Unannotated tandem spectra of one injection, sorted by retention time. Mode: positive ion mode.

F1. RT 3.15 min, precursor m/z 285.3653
225.021 100
243.034 95
261.045 81
265.252 78
209.196 62
149.133 57
233.158 57
149.063 51
205.181 50
209.041 50
141.169 49
283.150 49
225.099 45
150.888 43
247.235 43
266.151 43
264.081 40
122.030 37
130.932 36
214.965 36
181.056 35
249.182 35
263.012 35
269.129 35
275.267 35
265.071 34
215.049 33
225.221 33

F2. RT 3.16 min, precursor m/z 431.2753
153.024 100
319.109 100
216.262 94
173.074 85
374.043 85
329.102 83
411.124 83
395.292 77
157.087 74
397.189 74
242.073 72
406.245 72
377.267 68
225.018 66
429.395 66
208.050 64
261.034 64
412.117 62
369.138 60
384.227 59
404.667 59
159.005 53
429.255 53
393.230 49
358.019 47
403.283 47
243.027 40
241.070 30

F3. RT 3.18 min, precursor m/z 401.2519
357.048 100
115.036 98
136.974 98
207.066 92
249.053 92
259.064 84
184.056 80
399.246 76
103.039 74
233.814 72
278.113 72
343.130 72
355.092 70
305.075 68
346.966 68
179.957 66
316.098 66
341.944 66
399.190 64
352.133 54
371.174 54
351.103 34
248.862 32
115.085 20
383.140 18

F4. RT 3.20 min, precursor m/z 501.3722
370.703 100
210.167 87
162.979 84
413.241 73
392.067 72
306.129 68
311.201 68
413.063 66
245.088 62
375.033 62
317.168 61
133.106 59
249.072 56
410.140 56
429.227 56
93.035 55
345.108 51
499.164 49
497.876 48
234.963 46
291.034 46
347.114 46
421.177 46
429.148 46
347.166 45
481.167 45
413.111 44
291.095 42

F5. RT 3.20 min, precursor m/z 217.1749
215.050 100
95.090 85
192.011 69
198.130 69
135.043 63
145.970 62
186.072 56
99.909 46

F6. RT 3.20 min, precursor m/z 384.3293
305.120 100
373.232 100
382.233 93
304.068 91
341.246 89
368.282 87
338.019 82
129.060 76
181.047 76
249.845 76
265.000 75
309.120 75
227.070 67
369.134 65
278.894 64
236.900 58
381.685 56
291.962 55
323.216 55
341.146 51
341.095 42
317.019 40
365.230 33
342.301 24
381.728 15
367.282 9

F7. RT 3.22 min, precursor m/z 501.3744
486.853 100
410.092 91
306.181 90
351.181 88
352.925 86
347.111 85
384.235 85
429.202 83
253.098 81
498.800 81
360.134 78
455.078 78
227.160 76
300.088 76
132.109 72
372.218 72
341.190 69
391.937 69
419.085 67
358.851 66
145.051 62
268.001 60
429.870 60
469.253 60
277.092 59
411.176 59
216.130 57
389.224 57

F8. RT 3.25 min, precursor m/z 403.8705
133.071 100
377.135 95
130.050 91
393.250 81
211.045 73
395.727 73
259.837 69
364.888 67
401.089 67
155.071 66
357.090 66
395.253 66
263.047 64
325.183 64
402.041 62
96.862 58
206.214 56
388.988 56
401.734 56
385.152 53
342.916 44
267.116 42
343.292 30
134.886 22
321.216 20
385.738 20
366.212 19
201.842 8

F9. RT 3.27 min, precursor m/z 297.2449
257.249 100
107.050 50
183.083 43
183.147 43
133.065 40
145.070 38
181.061 38
225.090 35
144.094 34
199.148 33
295.146 33
219.089 32
138.091 29
238.895 28
237.096 27
194.076 25
252.975 23
207.078 14
279.160 12
279.186 10
247.993 7

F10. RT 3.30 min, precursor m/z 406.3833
265.159 100
146.100 73
124.083 69
199.122 63
279.170 55
142.090 52
341.235 52
107.046 51
206.855 51
263.147 48
374.078 46
391.224 45
353.946 44
238.913 43
331.695 43
181.053 42
387.143 42
254.950 41
301.106 40
348.212 38
371.853 37
274.947 30
252.902 23
362.210 23
276.206 18
361.744 18
362.373 16

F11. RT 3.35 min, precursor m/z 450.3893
439.746 100
447.227 79
233.778 76
189.108 73
226.079 68
369.061 65
404.179 65
348.967 63
294.083 61
395.217 60
448.283 56
233.074 53
251.136 53
393.045 53
424.188 52
161.054 48
435.274 48
379.217 47
440.261 47
289.177 44
357.067 44
149.002 43
415.274 43
428.456 37
447.294 37
313.948 35
389.848 35
295.228 31

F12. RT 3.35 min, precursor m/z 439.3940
437.213 100
123.048 40
423.103 37
386.047 35
261.134 34
323.141 33
129.121 32
320.678 32
354.215 32
358.200 32
224.905 31
234.938 31
279.150 31
375.831 31
142.023 30
391.437 30
273.965 29
380.003 26
266.109 23
276.159 22
263.083 20
437.244 16
85.919 10
313.219 4

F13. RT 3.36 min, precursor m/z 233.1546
106.988 100
194.958 98
205.036 93
231.099 86
105.071 72
109.102 70
138.045 70
143.948 70
191.036 70
191.083 68
190.959 65
131.000 60
133.071 58
218.148 58
160.910 51
184.040 46
149.041 39
210.883 26

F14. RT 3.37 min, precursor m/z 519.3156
498.490 100
507.498 89
321.844 82
403.051 80
212.986 78
472.166 75
517.144 75
301.790 73
481.319 65
368.993 62
312.930 56
191.138 55
197.045 49
263.028 42
234.128 38
417.210 38
137.062 18
231.193 18
417.409 13

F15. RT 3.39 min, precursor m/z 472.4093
378.698 100
151.113 92
272.009 87
470.240 85
469.784 83
461.779 77
117.090 72
449.135 72
406.956 70
470.776 70
291.130 68
371.880 68
413.269 67
461.269 67
463.273 67
469.275 65
288.082 63
322.902 63
322.931 63
325.977 63
287.151 60
470.344 60
112.087 55
462.276 55
430.097 52
169.108 50
469.395 48
427.074 43

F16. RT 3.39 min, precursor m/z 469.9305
467.258 100
232.126 90
450.828 88
459.303 88
397.214 86
467.187 83
254.144 74
291.052 74
337.171 74
467.299 72
468.245 72
427.452 71
347.652 69
459.800 69
466.684 66
407.156 60
301.109 59
393.187 59
458.178 57
253.089 55
468.306 53
326.973 52
401.264 52
461.780 50
451.195 48
413.160 47
325.148 43
337.208 43

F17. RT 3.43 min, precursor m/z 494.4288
492.297 100
456.018 95
450.123 91
491.798 85
185.086 83
405.216 80
476.119 80
484.289 80
358.102 79
228.124 74
483.777 74
401.086 71
492.780 71
388.985 70
290.950 68
476.188 68
214.039 67
320.109 67
483.274 67
254.919 65
366.136 65
335.147 62
285.068 61
432.904 61
449.266 61
365.189 59
492.215 59
251.159 55

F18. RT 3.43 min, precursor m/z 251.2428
249.258 100
179.065 94
193.977 94
211.080 89
105.067 81
209.079 72
211.986 70
173.088 62
211.766 57
205.076 38

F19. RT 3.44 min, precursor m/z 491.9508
332.711 100
432.532 93
484.293 92
382.067 85
275.133 75
481.810 75
286.956 72
350.118 72
348.135 67
483.274 67
449.039 66
474.241 66
246.158 62
291.062 62
335.191 61
490.288 61
267.120 56
427.280 54
137.060 52
300.996 52
125.069 51
392.202 51
489.258 51
457.145 49
490.134 49
472.189 44
488.651 44
489.500 39

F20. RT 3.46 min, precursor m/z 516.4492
229.253 100
377.914 98
505.286 98
253.099 89
391.190 84
497.105 82
154.970 79
513.806 79
128.039 75
147.003 75
266.148 74
472.812 74
506.283 74
167.014 72
120.899 70
514.813 70
254.090 69
187.078 67
469.866 66
232.133 64
225.963 62
348.254 61
366.681 61
368.997 59
408.942 59
462.328 57
289.104 56
505.802 56

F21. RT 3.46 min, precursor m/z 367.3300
365.184 100
365.132 83
338.100 75
251.138 69
309.169 65
316.089 65
341.232 65
207.102 60
365.232 57
292.160 56
180.024 54
322.077 54
303.112 49
305.132 47
329.067 47
123.039 39

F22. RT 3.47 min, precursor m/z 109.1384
98.992 100
107.048 70

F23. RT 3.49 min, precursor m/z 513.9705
389.229 100
420.093 98
377.109 91
505.293 91
277.047 90
387.104 90
185.089 88
249.192 88
386.959 88
481.019 84
134.967 81
265.166 81
464.997 79
158.973 78
211.167 78
243.152 74
327.113 74
497.110 72
473.898 71
511.321 71
130.998 67
278.951 67
485.292 67
242.123 66
310.111 66
429.055 64
512.356 64
173.955 62

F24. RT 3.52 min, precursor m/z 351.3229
235.094 100
153.022 80
208.088 80
269.097 78
289.114 78
292.993 76
228.949 75
258.985 75
272.194 64
112.989 55
295.351 55
293.174 38

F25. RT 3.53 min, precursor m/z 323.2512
101.062 100
212.949 95
256.985 92
235.189 84
321.303 80
285.283 74
234.970 72
321.159 64
240.087 62
277.093 62
261.035 57
255.148 54
217.954 52
231.146 52
303.151 51
150.971 49
204.012 49
233.824 49
321.239 49
303.289 44
189.046 36
275.097 26

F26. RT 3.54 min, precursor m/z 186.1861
164.061 100
163.118 82
145.107 76
160.989 58
169.091 44
157.140 42
163.938 41
101.058 40
114.958 40
115.965 39
97.987 37
117.979 36
143.996 33
113.966 30
181.123 27

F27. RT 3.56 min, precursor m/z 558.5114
555.344 100
155.096 93
295.109 88
327.146 81
539.041 78
547.834 78
354.239 76
137.053 72
404.953 69
167.066 66
460.077 64
555.855 61
548.845 57
556.202 57
473.921 55
480.013 55
510.004 55
461.127 54
538.090 54
399.017 51
466.840 51
328.227 48
445.908 45
395.832 40
531.845 37
515.013 36
497.181 34
533.599 33

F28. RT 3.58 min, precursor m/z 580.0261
577.368 100
220.905 94
578.359 84
275.876 83
413.275 83
311.020 73
412.006 69
521.280 69
381.003 66
568.867 66
287.074 64
387.113 64
221.144 63
231.100 59
378.200 58
393.141 58
427.149 58
517.485 58
576.179 56
462.187 55
546.113 55
356.249 53
577.864 53
292.068 52
577.226 48
405.001 47
331.178 45
402.949 44

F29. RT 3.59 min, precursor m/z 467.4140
408.982 100
465.066 79
161.034 73
447.018 73
275.037 71
451.251 71
127.106 67
465.244 67
375.902 65
458.912 65
461.230 60
465.139 60
92.884 59
141.070 59
352.952 57
304.087 56
465.236 56
158.921 54
311.118 48
315.830 41
411.202 41
425.198 41
449.254 40
465.306 40
325.945 32
297.119 29
356.212 29
356.822 8

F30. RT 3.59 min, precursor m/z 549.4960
131.014 100
415.170 96
341.824 92
529.498 85
325.199 81
462.033 81
328.137 79
250.920 75
514.078 75
247.121 73
341.872 71
483.139 71
538.500 71
456.911 65
526.992 63
323.092 60
547.169 58
402.857 56
479.124 54
301.055 52
400.182 52
508.984 52
489.039 48
315.216 46
547.220 42
541.779 13

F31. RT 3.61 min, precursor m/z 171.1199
113.097 100
156.114 91
97.993 85
132.007 83
128.952 77
153.059 77
125.983 75
130.011 64
130.941 59
99.955 53

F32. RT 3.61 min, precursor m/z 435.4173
433.215 100
402.123 93
421.260 93
228.979 90
278.988 87
403.005 87
137.063 85
363.249 85
370.049 85
95.050 83
139.052 75
417.256 75
243.130 72
362.192 72
419.152 68
433.256 68
153.096 67
389.119 67
267.152 65
261.090 63
418.216 63
251.128 60
167.074 58
107.968 57
234.113 57
348.919 57
414.274 57
433.124 57

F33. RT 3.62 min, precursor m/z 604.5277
602.359 100
601.859 97
601.829 91
593.330 76
526.604 63
532.047 61
602.860 59
338.998 57
210.113 55
573.966 53
346.012 52
601.841 52
258.784 50
556.530 50
335.191 49
450.187 49
593.859 48
416.980 47
417.919 45
594.853 45
601.330 45
316.960 44
321.871 44
464.071 44
549.204 44
592.362 44
511.915 43
300.935 42

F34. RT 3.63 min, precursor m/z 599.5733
591.157 100
287.142 92
319.060 92
541.195 92
229.066 85
280.915 85
434.224 85
252.125 83
404.208 83
453.965 83
414.274 81
431.197 81
386.936 79
416.200 79
593.840 79
381.197 77
544.055 77
320.177 75
503.211 75
268.928 73
264.137 71
284.173 71
543.002 71
147.044 69
217.159 69
326.175 69
444.208 69
539.286 69

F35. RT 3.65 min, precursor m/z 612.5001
307.171 100
210.113 75
283.171 73
254.141 67
569.261 67
181.035 66
221.126 65
182.979 62
277.094 60
590.485 60
215.109 59
188.106 58
507.007 58
609.167 58
265.157 56
547.118 56
388.912 55
392.179 55
131.005 53
218.051 52
177.055 51
402.103 51
322.135 49
516.016 49
133.047 48
244.930 47
402.985 47
361.171 46

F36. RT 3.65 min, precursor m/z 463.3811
349.184 100
221.129 60
409.196 59
107.052 57
255.062 50
350.207 48
258.864 46
308.163 46
256.972 44
428.157 43
307.178 42
281.176 41
321.175 41
245.996 40
349.898 40
144.063 39
305.163 39
324.708 39
133.083 38
206.944 38
384.104 38
443.186 37
199.103 36
359.249 36
460.380 35
173.054 34
189.120 34
203.070 34

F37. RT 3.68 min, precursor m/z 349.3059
169.021 100
347.190 98
174.936 75
268.009 65
304.108 62
246.065 53
308.261 52
289.107 50
311.300 50
299.745 23
291.107 20
222.243 8

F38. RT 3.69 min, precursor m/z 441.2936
188.103 100
275.107 91
338.269 91
439.224 89
236.127 88
364.981 86
123.048 83
254.148 83
246.049 80
423.076 77
385.201 75
439.197 75
192.045 74
372.169 74
409.900 72
177.110 71
403.213 69
261.714 65
338.068 65
316.107 63
189.991 62
426.163 62
425.174 60
314.126 58
379.912 58
394.211 58
438.257 58
403.828 57

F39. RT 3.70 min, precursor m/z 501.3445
441.151 100
442.157 30
443.159 15
133.982 9
251.819 9
344.131 9
316.957 8
215.138 8
257.943 8
334.056 8
385.709 8
391.116 8
415.295 8
349.250 8
340.138 8
195.983 7
325.202 7
460.961 7
483.176 7
411.763 6
323.214 6
177.058 6
379.129 6
426.919 6
459.151 6
498.247 6
167.069 6
483.288 6

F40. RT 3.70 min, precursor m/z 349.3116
225.034 100
280.139 98
333.195 90
195.098 67
255.828 62
308.974 60
101.950 57
179.097 57
330.039 55
223.003 50
259.046 41
302.130 38

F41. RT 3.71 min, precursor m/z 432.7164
401.166 100
177.148 97
207.099 85
190.122 75
331.218 74
385.146 74
133.083 72
299.146 72
177.124 71
137.060 69
178.060 69
430.136 68
205.082 66
239.007 66
265.105 63
221.141 62
293.232 60
235.098 55
321.817 55
187.079 51
298.956 51
337.103 45
308.107 43
387.234 43
236.106 42
379.180 42
415.251 42
292.868 37

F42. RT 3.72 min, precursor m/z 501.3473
441.153 100
442.161 52
441.196 24
374.052 23
499.038 21
105.069 20
177.988 20
438.828 19
499.251 18
345.180 17
280.176 15
291.039 14
445.001 14
280.129 14
459.156 14
380.227 11
440.021 10
385.068 9
459.868 8
325.095 3

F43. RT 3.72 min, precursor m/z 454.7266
452.247 100
346.034 62
133.090 59
410.904 58
321.122 57
361.246 57
205.085 56
395.650 56
376.122 53
453.204 52
243.224 51
311.097 51
452.995 51
333.202 50
307.158 48
390.978 45
214.103 43
371.126 43
432.921 42
269.141 41
209.229 38
411.146 38
135.120 37
395.903 37
413.247 37
414.262 37
452.940 37
396.779 36

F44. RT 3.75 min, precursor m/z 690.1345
666.840 100
238.140 77
146.096 72
647.636 69
515.853 66
352.983 63
221.076 62
125.107 61
629.097 61
369.140 59
639.621 58
320.217 56
657.236 56
687.925 56
329.096 54
572.875 52
650.373 52
274.075 51
302.120 51
337.136 51
347.161 51
670.348 51
337.205 49
349.176 49
314.091 48
687.442 48
576.457 46
616.076 46

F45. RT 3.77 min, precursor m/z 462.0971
177.111 100
321.964 74
241.817 65
380.891 65
160.099 61
106.960 60
186.114 59
199.146 59
133.086 55
133.102 55
385.037 54
452.952 53
221.124 52
407.427 51
131.049 46
336.866 46
433.493 46
318.059 45
282.054 43
303.158 43
415.263 43
445.212 42
459.284 42
114.030 41
223.060 41
263.161 40
281.132 39
309.954 39

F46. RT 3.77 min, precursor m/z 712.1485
690.834 100
611.728 92
625.838 80
709.881 80
709.428 75
559.944 71
292.157 68
195.106 62
428.812 62
503.153 62
313.139 60
505.271 60
580.026 60
710.472 60
574.920 58
135.002 57
582.338 57
248.301 55
365.148 55
477.054 55
615.888 55
664.201 55
680.898 55
598.889 54
605.343 54
615.217 52
697.318 52
652.414 51

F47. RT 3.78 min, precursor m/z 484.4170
477.269 100
254.132 70
210.111 63
451.227 62
436.215 59
482.300 59
284.166 58
442.148 58
434.534 55
442.181 55
132.987 54
163.063 54
476.962 53
327.842 50
482.256 50
411.199 49
481.252 49
121.890 47
231.960 47
477.158 43
393.212 42
382.150 38
440.238 38
368.887 36
396.212 33
177.111 32
199.092 32
206.939 32

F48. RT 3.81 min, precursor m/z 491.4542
243.147 100
133.088 82
435.106 65
281.176 59
166.098 58
205.128 55
124.074 52
287.685 52
155.096 50
199.129 50
489.316 50
103.060 48
177.112 46
415.344 46
482.973 46
145.020 45
146.095 45
259.101 45
321.161 45
271.168 43
408.246 43
469.979 42
232.127 41
406.151 40
80.996 39
309.135 39
411.206 39
435.077 39

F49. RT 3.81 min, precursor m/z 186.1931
163.113 100
164.117 87
127.095 50
146.105 49
139.076 44
142.962 44
163.139 44
126.967 38
128.095 37
184.208 37
145.104 34
129.937 33
145.951 33
163.941 32
158.853 13

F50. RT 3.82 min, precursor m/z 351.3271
349.239 100
349.155 85
174.029 82
331.204 82
290.049 76
296.334 76
349.005 76
303.151 72
332.178 72
201.062 67
322.692 67
288.952 63
308.257 59
228.949 56
332.933 56
173.010 35

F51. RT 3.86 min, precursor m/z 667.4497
449.154 100
205.077 93
415.908 92
152.091 79
159.079 75
118.873 72
637.710 72
300.141 70
143.074 69
461.192 69
549.093 69
265.134 67
387.152 66
664.017 66
456.219 62
219.105 61
233.068 61
485.982 61
161.138 57
209.082 57
495.963 57
140.068 56
213.118 56
354.094 56
595.208 56
609.314 54
386.831 52
440.130 52

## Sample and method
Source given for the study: Homo sapiens
MS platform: maXis
Data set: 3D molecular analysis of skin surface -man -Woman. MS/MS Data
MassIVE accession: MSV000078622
